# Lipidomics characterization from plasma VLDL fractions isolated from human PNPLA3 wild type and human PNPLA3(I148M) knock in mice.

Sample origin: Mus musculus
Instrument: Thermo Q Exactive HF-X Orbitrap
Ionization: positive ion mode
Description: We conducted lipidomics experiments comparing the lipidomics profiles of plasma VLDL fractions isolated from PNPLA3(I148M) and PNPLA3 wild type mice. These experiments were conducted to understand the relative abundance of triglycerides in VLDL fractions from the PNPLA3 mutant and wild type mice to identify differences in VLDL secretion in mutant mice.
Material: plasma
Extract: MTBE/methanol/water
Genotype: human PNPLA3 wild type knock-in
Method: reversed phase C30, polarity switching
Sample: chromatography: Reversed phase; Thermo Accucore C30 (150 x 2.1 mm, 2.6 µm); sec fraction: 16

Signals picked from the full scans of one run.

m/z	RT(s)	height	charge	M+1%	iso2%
339.2136	740	1.3e5	-	-	-
205.0748	740	1.1e5	-	-	-
388.8004	741	3.2e5	-	-	-
517.2565	741	2.8e5	-	-	-
269.1606	741	2.2e5	-	-	-
241.0695	741	2.0e5	-	-	-
282.1173	741	1.9e5	-	-	-
337.1598	741	1.8e5	-	-	-
311.1439	741	1.8e5	-	-	-
241.1294	741	1.6e5	-	-	-
512.3012	741	1.6e5	-	-	-
297.1670	741	1.5e5	-	-	-
283.1875	741	1.3e5	-	-	-
343.2238	741	1.1e5	-	-	-
253.1271	742	3.7e5	-	-	-
254.1610	742	2.1e5	-	-	-
210.1795	742	1.7e5	-	-	-
337.2344	742	1.6e5	-	-	-
546.2853	742	1.6e5	-	-	-
421.3518	742	1.5e5	-	-	-
407.3338	742	1.4e5	-	-	-
406.2926	742	1.2e5	-	-	-
393.3201	743	2.6e5	-	-	-
815.7153	743	2.2e5	-	-	-
323.1451	743	2.0e5	-	-	-
325.1981	743	1.9e5	-	-	-
550.5391	743	1.6e5	-	-	-
453.3986	743	1.5e5	-	-	-
309.2033	743	1.4e5	-	-	-
313.9962	743	1.4e5	-	-	-
214.1801	743	1.3e5	-	-	-
251.2230	743	1.3e5	-	-	-
739.5729	744	4.1e5	-	-	-
409.3127	744	3.8e5	-	-	-
269.1720	744	3.0e5	-	-	-
725.6876	744	2.8e5	-	-	-
319.1726	744	2.3e5	-	-	-
319.2842	744	1.9e5	-	-	-
359.1673	744	1.9e5	-	-	-
455.3773	744	1.8e5	-	-	-
309.1303	744	1.6e5	-	-	-
279.1814	744	1.6e5	-	-	-
577.5670	744	1.4e5	-	-	-
353.1930	744	1.3e5	-	-	-
263.1113	744	1.2e5	-	-	-
212.1394	744	1.1e5	-	-	-
753.7193	745	3.6e5	-	-	-
746.6989	745	3.5e5	-	-	-
798.7202	745	3.0e5	1	72	-
741.5545	745	2.8e5	-	-	-
224.7742	745	2.3e5	-	-	-
272.1548	745	2.1e5	-	-	-
665.6015	745	2.1e5	-	-	-
790.5884	745	1.9e5	-	-	-
202.1381	745	1.8e5	-	-	-
551.2406	745	1.8e5	-	-	-
674.6196	745	1.5e5	-	-	-
293.2697	745	1.2e5	-	-	-
440.3849	745	1.2e5	-	-	-
293.2087	745	1.2e5	-	-	-
346.3330	745	2.8e5	-	-	-
786.5247	745	2.5e5	-	-	-
761.6884	745	2.2e5	-	-	-
751.6323	745	2.1e5	-	-	-
749.7237	745	2.0e5	-	-	-
839.7925	745	1.8e5	-	-	-
725.7243	745	1.8e5	-	-	-
497.4244	745	1.8e5	-	-	-
780.5113	745	1.6e5	-	-	-
270.1559	745	1.4e5	-	-	-
364.3054	745	1.3e5	-	-	-
769.6915	746	4.3e5	-	-	-
814.7145	746	3.5e5	-	-	-
290.2338	746	2.0e5	-	-	-
268.1397	746	1.9e5	-	-	-
266.1727	746	1.8e5	-	-	-
244.1404	746	1.7e5	-	-	-
774.2529	746	1.5e5	1	76	-
216.1457	746	1.4e5	-	-	-
309.1670	746	1.3e5	-	-	-
291.2721	746	1.1e5	-	-	-
257.1606	747	2.5e5	-	-	-
231.0936	747	2.0e5	-	-	-
287.1466	747	1.6e5	-	-	-
311.2555	747	1.6e5	-	-	-
265.0034	747	1.5e5	-	-	-
217.1197	747	1.0e5	-	-	-
786.6836	748	2.3e5	-	-	-
785.6886	748	1.7e5	-	-	-
240.1706	748	1.3e5	-	-	-
295.2241	748	1.2e5	-	-	-
263.1866	748	1.0e5	-	-	-
244.1656	749	1.9e5	-	-	-
351.3297	749	1.8e5	-	-	-
268.1762	749	1.6e5	-	-	-
732.5518	750	4.4e5	1	50	-
335.2553	750	1.0e5	-	-	-
392.2881	750	9.9e4	-	-	-
739.5946	751	3.9e5	1	50	-
294.2278	751	1.4e5	-	-	-
209.1649	751	1.2e5	-	-	-
764.5213	754	3.6e5	1	49	-
302.2337	755	1.1e5	-	-	-
293.2087	755	1.0e5	-	-	-
313.1167	756	1.2e5	-	-	-
291.2536	757	1.1e5	-	-	-
240.1530	757	1.0e5	-	-	-
215.1755	758	1.1e5	-	-	-
255.1061	759	4.0e5	-	-	-
804.5526	759	2.7e5	1	65	-
776.5734	759	1.0e5	-	-	-
421.3519	760	1.4e5	-	-	-
533.5410	760	1.2e5	-	-	-
294.9388	760	1.1e5	-	-	-
329.1932	761	1.7e5	-	-	-
279.1575	761	1.3e5	-	-	-
452.3580	761	1.2e5	-	-	-
381.3403	761	1.2e5	-	-	-
546.2857	761	1.0e5	-	-	-
327.1776	762	1.5e5	-	-	-
369.2976	763	1.7e5	-	-	-
269.1607	763	1.5e5	-	-	-
220.9346	763	1.2e5	-	-	-
413.3238	763	9.9e4	-	-	-
226.0121	763	1.5e5	-	-	-
496.3847	763	1.3e5	-	-	-
307.1878	763	1.1e5	-	-	-
308.2431	764	1.7e5	-	-	-
567.4920	764	1.6e5	-	-	-
252.1448	764	1.5e5	-	-	-
265.2022	764	1.5e5	-	-	-
329.0291	764	1.4e5	-	-	-
204.1241	764	1.1e5	-	-	-
212.1758	764	1.0e5	-	-	-
269.2106	764	9.8e4	-	-	-
356.9094	765	1.3e5	-	-	-
266.1385	765	1.1e5	-	-	-
341.2661	766	2.7e5	-	-	-
321.2037	766	1.1e5	-	-	-
258.1561	767	1.1e5	-	-	-
651.5671	768	2.3e5	-	-	-
405.1255	768	1.5e5	-	-	-
542.4267	768	1.4e5	-	-	-
271.1878	768	1.1e5	-	-	-
307.2489	768	1.1e5	-	-	-
266.1966	769	1.3e5	-	-	-
378.3210	769	1.3e5	-	-	-
425.2872	770	1.7e5	-	-	-
211.0926	770	1.5e5	-	-	-
730.6595	770	1.3e5	-	-	-
309.1673	770	1.1e5	-	-	-
224.1501	770	1.4e5	-	-	-
201.1598	770	1.4e5	-	-	-
277.2020	770	1.2e5	-	-	-
208.1332	770	1.2e5	-	-	-
353.2294	770	1.2e5	-	-	-
295.2240	770	1.1e5	-	-	-
291.2536	770	1.0e5	-	-	-
859.7615	770	1.0e5	-	-	-
294.2277	770	9.9e4	-	-	-
629.5035	771	1.3e5	-	-	-
295.2128	771	1.2e5	-	-	-
356.2852	771	1.2e5	-	-	-
311.2556	771	1.2e5	-	-	-
263.1866	771	1.1e5	-	-	-
745.6949	772	1.2e5	-	-	-
364.3054	772	1.2e5	-	-	-
343.2242	772	1.1e5	-	-	-
277.0693	773	1.5e5	-	-	-
281.2336	773	1.2e5	-	-	-
353.1932	773	1.0e5	-	-	-
245.1720	774	1.6e5	-	-	-
205.0747	774	1.0e5	-	-	-
758.6504	775	2.1e5	-	-	-
762.5817	775	1.4e5	-	-	-
476.3067	775	1.2e5	-	-	-
339.0515	775	1.1e5	-	-	-
781.5559	776	2.9e5	-	-	-
721.5078	776	2.7e5	-	-	-
837.5913	777	4.6e5	-	-	-
727.4660	777	3.9e5	1	24	-
802.4982	777	3.3e5	-	-	-
776.5465	777	3.0e5	1	59	-
725.5198	777	2.0e5	-	-	-
834.5739	777	1.8e5	-	-	-
747.5657	777	1.3e5	-	-	-
204.1594	777	1.4e5	-	-	-
235.1914	777	1.1e5	-	-	-
740.5230	778	1.7e5	-	-	-
241.0696	778	1.2e5	-	-	-
736.5069	779	4.3e5	-	-	-
792.5427	779	2.8e5	1	72	-
701.4102	779	2.7e5	1	61	-
722.5275	779	2.5e5	-	-	-
819.5547	779	2.3e5	1	54	-
778.5552	779	1.8e5	-	-	-
765.5396	779	1.7e5	-	-	-
294.9388	779	1.4e5	-	-	-
233.1536	779	1.2e5	-	-	-
356.9093	779	1.2e5	-	-	-
